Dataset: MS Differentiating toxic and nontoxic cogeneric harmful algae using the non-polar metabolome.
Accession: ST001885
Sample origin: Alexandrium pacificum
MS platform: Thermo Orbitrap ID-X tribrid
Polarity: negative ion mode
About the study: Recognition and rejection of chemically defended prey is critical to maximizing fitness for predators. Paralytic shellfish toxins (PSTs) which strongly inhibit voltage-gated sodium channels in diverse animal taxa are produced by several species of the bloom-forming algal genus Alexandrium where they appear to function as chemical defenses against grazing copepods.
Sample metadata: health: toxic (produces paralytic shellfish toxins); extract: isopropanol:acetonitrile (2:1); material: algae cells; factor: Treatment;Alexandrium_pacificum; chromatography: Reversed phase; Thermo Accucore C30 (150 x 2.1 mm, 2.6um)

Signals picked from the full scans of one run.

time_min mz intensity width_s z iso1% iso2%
0.68 197.808 1.6e7 2 - - -
0.68 195.811 1.2e7 2 - - -
0.68 199.805 7.0e6 2 - - -
0.68 153.869 1.7e6 2 - - -
0.68 155.866 1.3e6 2 - - -
0.68 207.837 1.3e6 2 - - -
0.68 205.840 1.2e6 2 - - -
0.69 162.839 4.5e6 2 1 14 32
0.69 160.842 4.4e6 2 - - -
0.70 160.976 9.3e5 3 - - -
0.70 159.979 8.4e5 3 1 15 -
0.71 272.960 6.0e6 12 1 5 28
0.71 386.939 2.0e6 10 1 38 44
0.71 273.960 1.5e6 4 - - -
0.72 262.931 7.2e6 8 1 5 59
0.72 376.910 3.1e6 8 1 33 72
0.72 263.931 1.7e6 8 1 11 48
0.72 490.892 1.1e6 7 1 48 88
0.73 252.902 1.1e7 6 1 24 93
0.73 256.896 3.5e6 6 1 3 1
0.73 482.860 1.5e6 7 1 41 46
0.73 370.876 1.1e6 7 1 23 -
0.73 480.863 1.1e6 7 1 51 -
0.73 216.937 8.6e5 7 1 17 41
0.74 366.881 2.5e6 4 1 40 106
0.75 242.873 7.5e6 6 1 2 1
0.75 232.844 2.4e6 5 1 22 -
0.75 243.874 2.0e6 6 1 5 10
0.76 244.870 9.8e6 6 1 2 48
0.76 234.841 3.8e6 5 1 24 63
0.76 358.850 1.0e6 6 - - -
0.76 462.802 9.3e5 6 1 44 66
0.76 248.865 8.9e5 6 1 14 10
0.76 470.834 8.8e5 6 - - -
0.76 356.853 7.9e5 6 - - -
0.76 348.821 7.8e5 6 1 33 65
0.77 245.871 2.3e6 6 1 6 36
0.77 472.831 1.4e6 6 1 40 55
0.78 312.857 7.4e5 6 1 23 43
0.82 307.096 1.1e6 4 1 17 38
0.82 293.080 9.8e5 4 1 14 33
0.83 158.978 6.5e6 8 1 4 16
0.83 393.169 1.0e6 4 1 20 26
0.83 159.979 9.1e5 7 - - -
0.84 162.839 3.3e6 7 1 6 33
0.85 160.842 3.4e6 7 - - -
0.86 643.398 8.7e5 4 1 43 29
0.88 197.808 1.7e7 5 1 3 52
0.88 195.811 1.3e7 5 1 3 -
0.88 201.802 1.9e6 6 - - -
0.88 288.937 9.7e5 9 1 18 16
0.88 193.816 9.5e5 5 - - -
0.89 153.868 8.0e5 6 - - -
0.90 653.427 1.3e6 7 1 35 -
0.90 242.177 2.5e6 6 1 14 -
0.93 174.956 1.7e6 16 - - -
0.99 562.315 1.5e7 8 1 32 31
0.99 572.343 7.0e6 8 1 33 5
0.99 686.321 6.8e6 7 1 39 8
0.99 526.340 4.4e6 8 1 30 5
0.99 640.331 3.7e6 9 1 34 6
0.99 683.429 1.4e6 12 1 46 33
1.00 693.458 3.8e6 10 1 42 12
1.00 729.435 7.9e5 9 1 40 29
1.03 271.192 9.0e5 8 1 20 -
1.04 158.975 1.8e6 33 - - -
1.07 420.251 1.4e6 9 1 26 -
1.07 1155.622 1.1e6 6 - - -
1.08 1113.708 1.4e6 12 1 65 28
1.08 642.290 7.5e5 9 1 30 33
1.09 283.192 7.4e5 10 1 20 -
1.10 172.830 1.4e6 19 1 11 47
1.10 534.229 1.1e6 9 1 21 -
1.11 168.836 1.5e6 12 - - -
1.14 170.833 2.3e6 19 - - -
1.15 341.233 9.6e5 13 1 21 -
1.19 431.184 1.1e6 8 1 21 -
1.24 717.334 2.9e6 9 1 36 -
1.29 1155.622 1.6e6 6 1 69 31
1.30 265.148 2.4e6 10 1 13 5
1.30 1165.650 9.7e5 7 1 66 24
1.31 313.239 1.7e6 11 - - -
1.33 719.349 1.4e7 9 1 38 8
1.33 297.153 3.8e6 11 1 18 5
1.35 985.517 1.1e6 20 1 53 22
1.37 545.254 1.1e6 8 - - -
1.38 327.254 8.7e5 10 1 22 -
1.41 527.254 1.5e6 9 - - -
1.43 555.280 1.6e7 8 1 32 5
1.44 325.238 1.2e6 16 1 23 -
1.44 746.369 7.7e5 9 - - -
1.46 479.266 2.2e6 13 - - -
1.46 326.187 8.7e5 3 1 11 -
1.47 291.197 7.5e5 9 1 23 -
1.50 326.187 8.4e5 6 - - -
1.50 745.365 1.9e6 9 - - -
1.51 197.808 1.3e6 3 - - -
1.51 195.811 1.1e6 3 - - -
1.52 311.169 1.2e7 10 1 20 5
1.52 580.349 1.6e6 9 1 33 6
1.52 309.174 8.3e5 9 1 17 -
1.54 557.296 1.4e7 8 1 31 5
1.54 547.269 9.5e5 8 1 24 32
1.56 383.280 1.5e6 11 - - -
1.58 506.334 7.9e6 8 1 29 3
1.58 627.284 9.1e5 9 1 38 7
1.60 343.227 2.2e6 8 1 23 3
1.60 463.216 1.3e6 11 1 25 -
1.66 421.227 1.3e6 10 1 21 -
1.68 662.950 1.4e6 6 1 13 -
1.72 606.364 1.0e8 8 1 37 8
1.72 1167.732 5.5e6 6 1 68 28
1.72 596.336 2.0e6 9 1 36 31
1.72 397.296 1.0e6 9 - - -
1.72 293.180 9.0e5 7 1 17 -
1.72 441.323 8.2e5 16 1 27 -
1.73 546.345 1.2e6 8 1 37 6
1.74 355.285 4.4e6 6 1 24 2
1.74 583.312 3.2e6 7 1 31 5
1.74 886.551 1.2e6 6 1 53 13
1.74 703.438 1.0e6 4 1 45 10
1.76 325.184 1.3e7 8 1 18 4
1.76 577.301 1.3e6 6 1 34 -
1.78 369.301 1.6e6 8 - - -
1.78 392.247 1.0e6 6 - - -
1.78 385.296 8.9e5 9 1 22 -
1.81 509.298 2.2e6 6 1 29 -
1.85 367.285 1.7e6 6 1 26 -
1.85 608.380 9.6e5 6 1 37 8
1.86 555.284 6.5e6 6 1 26 4
1.86 564.375 5.7e6 6 1 32 4
1.86 158.975 2.9e6 12 - - -
1.86 340.203 1.6e6 4 1 12 -
1.86 707.470 1.5e6 4 1 51 11
1.86 685.179 1.3e6 7 1 48 17
1.86 297.244 7.5e5 19 1 23 -
1.90 609.328 1.1e6 6 1 31 -
1.91 295.228 2.9e6 5 1 20 -
1.91 377.200 2.5e6 6 1 19 5
1.92 353.269 9.2e5 9 1 26 -
1.93 337.205 9.4e5 6 1 17 -
1.94 339.199 1.5e7 7 1 23 4
1.94 711.399 8.4e5 6 1 51 11
1.95 669.184 6.4e6 7 1 46 12
1.95 373.111 1.2e6 3 1 14 -
1.95 341.212 1.1e6 5 1 29 -
1.95 536.345 9.6e5 6 1 31 -
1.95 821.436 8.2e5 7 1 45 -
1.95 897.372 7.5e5 3 1 73 21
1.98 367.228 3.3e6 4 1 28 -
1.98 273.187 2.3e6 4 1 22 -
1.98 381.243 9.3e5 3 1 24 -
1.98 411.312 8.2e5 23 1 27 -
1.98 425.327 3.4e6 6 1 27 3
2.00 524.337 1.5e6 6 1 29 34
2.01 534.366 1.0e8 5 1 31 5
2.01 1023.732 7.4e6 4 1 57 17
2.01 474.344 2.5e6 5 1 23 3
2.02 1164.721 1.0e6 4 1 71 25
2.02 762.944 9.9e5 7 1 17 -
2.02 602.352 7.9e5 7 - - -
2.06 483.370 1.4e6 13 1 29 -
2.06 505.303 7.9e5 4 1 24 -
2.06 481.354 7.4e5 14 - - -
2.07 339.290 1.6e6 4 1 21 -
2.09 473.283 4.7e6 4 1 29 5
2.09 683.200 7.6e5 4 1 44 16
2.09 425.258 7.4e5 4 1 18 -
2.09 675.354 6.5e6 5 1 41 10
2.09 375.127 1.6e6 3 1 23 -
2.09 655.205 1.3e6 3 1 38 13
2.10 158.975 5.8e6 7 - - -
2.10 639.173 4.7e6 3 1 38 11
2.10 685.179 2.0e6 3 1 47 15
2.10 369.301 1.5e6 7 1 28 -
2.10 401.164 1.1e6 3 - - -
2.10 611.469 9.8e5 3 1 38 -
2.11 397.332 5.0e6 6 1 24 3
2.11 321.210 4.3e6 3 1 20 5
2.11 351.221 1.9e6 4 1 19 42
2.12 711.501 1.6e6 3 1 46 11
2.12 685.215 1.1e6 4 1 46 12
2.12 391.252 1.1e6 4 1 26 -
2.12 341.269 8.0e5 6 - - -
2.13 437.247 1.3e7 5 1 29 36
2.13 427.343 2.4e6 5 1 25 -
2.13 423.291 1.1e6 4 1 40 -
2.13 662.346 1.0e6 4 1 41 -
2.14 411.348 3.2e6 4 1 27 -
2.14 501.196 2.3e6 4 1 22 -
2.14 511.401 1.2e6 7 1 35 -
2.14 465.359 8.9e5 6 1 28 -
2.14 812.941 7.8e5 8 - - -
2.14 423.348 7.7e5 11 1 35 -
2.14 497.386 7.4e5 13 1 40 -
2.15 811.533 1.0e7 3 1 55 17
2.15 847.488 4.1e6 4 1 49 12
2.15 447.276 3.6e6 5 1 29 -
2.15 523.305 1.8e6 4 1 28 -
2.15 453.359 1.5e6 7 1 36 -
2.15 168.836 8.0e5 10 - - -
2.15 525.381 7.8e5 14 1 32 -
2.16 835.452 2.0e7 3 1 45 11
2.16 409.332 2.9e6 4 1 29 -
2.16 810.536 2.3e6 4 - - -
2.16 590.346 2.2e6 3 1 34 -
2.16 381.301 1.4e6 7 1 27 -
2.16 170.833 1.4e6 6 - - -
2.16 439.343 1.2e6 13 - - -
2.16 861.468 1.2e6 3 1 44 -
2.16 509.386 9.2e5 9 1 30 -
2.16 397.275 8.6e5 4 1 26 -
2.16 172.830 8.6e5 4 - - -
2.16 539.396 8.3e5 12 - - -
2.17 747.367 2.7e6 4 2 78 -
2.17 395.247 1.9e6 3 1 21 -
2.17 441.359 1.2e6 6 1 25 -
2.17 755.420 1.0e6 4 1 50 -
2.17 681.296 9.6e5 4 1 47 -
2.18 537.329 3.2e6 4 1 32 4
2.18 271.228 1.2e6 4 1 22 -
2.18 383.317 9.6e5 6 1 35 -
2.19 739.431 4.7e6 4 1 37 8
2.19 1007.523 2.2e6 6 1 67 21
2.20 653.189 3.9e6 4 1 40 12
2.21 849.468 5.9e6 4 1 50 12
2.21 667.168 1.5e6 4 1 40 11
2.21 991.528 1.1e6 9 1 58 26
2.21 301.217 9.6e5 3 1 16 -
2.21 686.427 1.2e7 4 1 42 9
2.23 707.388 6.5e6 4 2 80 -
2.23 862.938 1.2e6 4 1 22 -
2.24 737.415 4.8e6 3 1 41 9
2.24 377.142 3.7e6 3 1 22 -
2.24 365.236 1.1e6 2 1 18 -
2.24 781.436 7.9e5 3 1 51 -
2.25 467.375 2.7e6 8 1 27 4
2.25 843.454 1.7e6 5 1 55 13
2.25 658.372 1.0e6 3 1 35 -
2.26 703.145 1.0e6 6 1 43 50
2.26 277.218 7.6e5 3 1 17 -
2.27 914.564 1.7e6 3 1 64 17
2.27 420.289 1.7e6 4 1 28 37
2.27 720.490 1.5e6 3 1 38 -
2.28 430.318 2.5e6 3 1 21 -
2.28 784.522 1.8e6 3 1 42 14
2.28 667.409 9.4e5 4 2 73 -
2.28 544.296 9.0e5 3 - - -
2.28 299.259 8.5e5 3 1 24 -
2.30 845.470 2.3e6 6 1 43 15
2.30 1035.554 1.9e6 6 - - -
2.30 829.475 1.1e6 6 1 50 17
2.30 827.459 1.0e6 7 1 55 -
2.31 761.461 2.4e6 3 1 36 -
2.31 525.417 1.6e6 7 1 32 -
2.31 343.285 1.2e6 6 1 25 -
2.31 395.317 1.0e6 9 1 26 -
2.31 741.354 8.9e5 3 1 36 -
2.31 523.402 8.5e5 9 - - -
2.32 327.233 8.6e6 3 1 25 3
2.32 562.395 7.9e6 4 1 33 5
2.32 807.451 2.5e6 4 1 65 15
2.32 327.127 2.0e6 4 1 18 -
2.32 481.391 1.5e6 11 1 35 -
2.32 655.473 1.2e6 2 1 50 -
2.32 1019.559 1.1e6 10 1 60 -
2.32 455.375 9.7e5 5 1 31 -
2.32 539.433 9.0e5 6 1 41 -
2.32 581.442 8.7e5 12 - - -
2.32 567.426 8.0e5 14 - - -
2.32 425.306 7.3e5 3 1 34 21
2.32 875.520 6.0e6 3 1 45 11
2.32 427.158 4.7e6 3 1 24 3
2.32 787.477 1.4e6 3 1 17 25
2.32 707.420 1.3e6 3 1 36 -
2.32 1036.557 1.2e6 7 - - -
2.32 655.338 9.4e5 3 1 32 59
2.32 437.364 9.3e5 6 1 27 -
2.32 643.421 7.4e5 4 1 44 -
2.32 541.412 7.4e5 5 1 39 -
2.32 861.468 7.4e5 4 1 45 -
2.33 863.483 2.6e7 3 1 50 12
2.33 889.499 1.6e6 4 1 47 12
2.34 381.337 2.8e6 4 1 23 -
2.34 715.404 1.2e6 3 2 66 -
2.34 440.383 1.1e6 7 1 15 -
2.34 170.833 8.8e5 3 - - -
2.36 913.561 1.5e6 3 - - -
2.37 923.589 6.1e6 4 1 61 19
2.38 367.264 7.3e7 3 1 27 3
2.38 439.380 3.9e6 7 - - -
2.38 349.241 1.2e6 4 1 16 -
2.38 871.486 9.4e5 7 1 54 -
2.39 729.365 5.4e6 3 1 38 32
2.39 453.395 3.0e6 5 1 29 -
2.39 411.348 2.7e6 6 1 35 -
2.39 369.301 1.1e6 8 1 23 -
2.40 451.380 3.9e6 4 1 30 -
2.40 469.390 2.5e6 6 1 31 -
2.40 909.481 2.2e6 3 1 45 29
2.40 409.332 2.2e6 4 1 26 -
2.40 495.406 1.8e6 6 1 35 -
2.40 483.406 1.7e6 6 1 38 -
2.40 365.246 1.6e6 4 1 29 42
2.40 444.333 1.5e6 6 1 24 -
2.40 853.477 1.3e6 4 1 45 -
2.40 553.449 1.1e6 9 1 35 -
2.40 942.595 1.0e6 4 1 60 -
2.40 969.504 8.7e5 3 1 60 -
2.40 465.396 8.1e5 9 1 44 -
2.41 667.532 4.7e7 3 1 43 9
2.41 666.536 1.2e7 3 - - -
2.41 891.515 7.2e6 4 1 44 15
2.41 429.195 4.9e6 4 1 19 3
2.41 693.389 3.4e6 3 1 32 9
2.41 953.509 2.9e6 4 1 61 19
2.41 313.239 2.0e6 3 1 17 -
2.41 831.457 1.7e6 3 1 49 -
2.41 313.275 1.5e6 3 - - -
2.41 869.574 1.5e6 4 1 60 17
2.41 457.317 1.5e6 3 1 27 -
2.41 724.459 1.3e6 3 1 49 -
2.41 523.438 1.2e6 5 1 32 -
2.41 566.328 1.2e6 3 1 40 27
2.41 565.447 8.4e5 6 1 37 -
2.41 551.433 8.2e5 5 1 33 -
2.42 698.467 1.8e6 3 1 48 14
2.42 383.316 1.7e6 4 1 15 -
2.42 873.501 1.4e6 5 1 57 19
2.42 595.361 1.4e6 3 1 30 -
2.42 395.353 1.3e6 3 1 22 -
2.42 375.275 1.3e6 4 1 25 -
2.42 567.462 1.3e6 6 1 34 -
2.42 353.306 8.4e5 3 - - -
2.42 609.473 8.0e5 7 1 29 -
2.43 844.543 5.8e6 3 1 47 14
2.43 425.364 2.3e6 4 1 31 -
2.43 681.401 1.5e6 4 1 35 -
2.43 899.585 1.1e6 4 1 45 -
2.43 692.552 9.4e5 3 - - -
2.44 693.548 3.0e6 3 1 47 14
2.44 379.158 1.8e6 3 1 19 -
2.44 509.422 2.8e6 9 1 33 -
2.44 434.305 1.7e6 6 1 23 33
2.44 913.561 1.2e6 3 1 59 -
2.44 949.537 1.1e6 3 1 54 51
2.44 867.559 7.5e5 6 1 48 -
2.45 810.501 1.3e6 3 1 55 -
2.45 746.470 8.4e5 4 1 57 -
2.45 959.566 8.1e5 3 1 67 26
2.47 695.453 2.7e6 4 1 44 10
2.48 441.203 1.2e6 3 1 27 -
2.48 299.259 9.5e5 4 1 20 -
2.49 948.585 8.2e5 5 1 55 20
2.49 841.580 7.6e5 4 1 54 -
2.50 595.421 1.4e6 4 1 36 -
2.50 683.416 1.3e6 6 1 42 7
2.50 701.402 1.2e6 4 1 35 12
2.50 325.275 8.7e5 7 1 27 -
2.51 313.275 1.9e6 4 1 18 -
2.51 548.361 1.6e6 3 1 37 -
2.51 657.375 8.1e5 4 1 43 -
2.52 423.348 9.7e5 14 1 30 -
2.53 327.290 3.6e6 3 1 20 -
2.53 517.310 9.8e5 3 1 30 30
2.53 527.339 9.6e5 4 1 34 -
2.53 807.494 7.8e5 3 1 36 -
2.55 915.576 3.1e6 3 1 58 27
2.56 839.564 8.2e5 4 1 48 10
2.56 695.404 9.3e5 4 1 46 -
2.56 685.432 9.2e5 4 1 32 12
2.56 499.365 7.6e5 4 1 35 -
2.57 742.466 9.3e5 7 1 55 -
2.57 497.422 7.6e5 9 1 36 -
2.59 973.517 2.9e7 3 1 58 -
2.59 757.420 3.9e6 5 1 40 10
2.59 976.526 1.3e6 3 1 21 -
2.59 1041.505 8.7e5 4 1 57 -
2.61 341.306 1.0e6 4 1 31 -
2.62 423.384 5.2e6 4 1 31 4
2.62 385.343 3.2e6 2 1 27 -
2.63 453.395 6.3e6 3 1 27 4
2.63 757.397 6.0e6 3 1 36 33
2.63 481.427 3.8e6 4 1 36 5
2.63 508.365 3.4e6 3 1 33 6
2.63 870.522 2.9e6 3 1 45 10
2.63 495.443 2.8e6 3 1 30 -
2.63 511.438 2.3e6 3 1 32 9
2.63 537.454 1.5e6 3 1 33 -
2.63 375.315 1.1e6 3 1 29 34
2.63 397.332 1.0e6 8 1 27 -
2.63 768.482 8.4e5 2 1 44 -
2.64 355.158 8.3e6 3 1 15 3
2.64 698.467 2.2e6 3 1 48 10
2.64 493.427 2.0e6 3 1 26 -
2.64 963.533 1.2e6 3 1 60 22
2.64 525.454 1.2e6 9 1 41 -
2.64 437.364 9.5e5 8 1 28 -
2.64 356.158 9.0e5 3 1 28 -
2.64 711.448 8.9e5 8 1 43 -
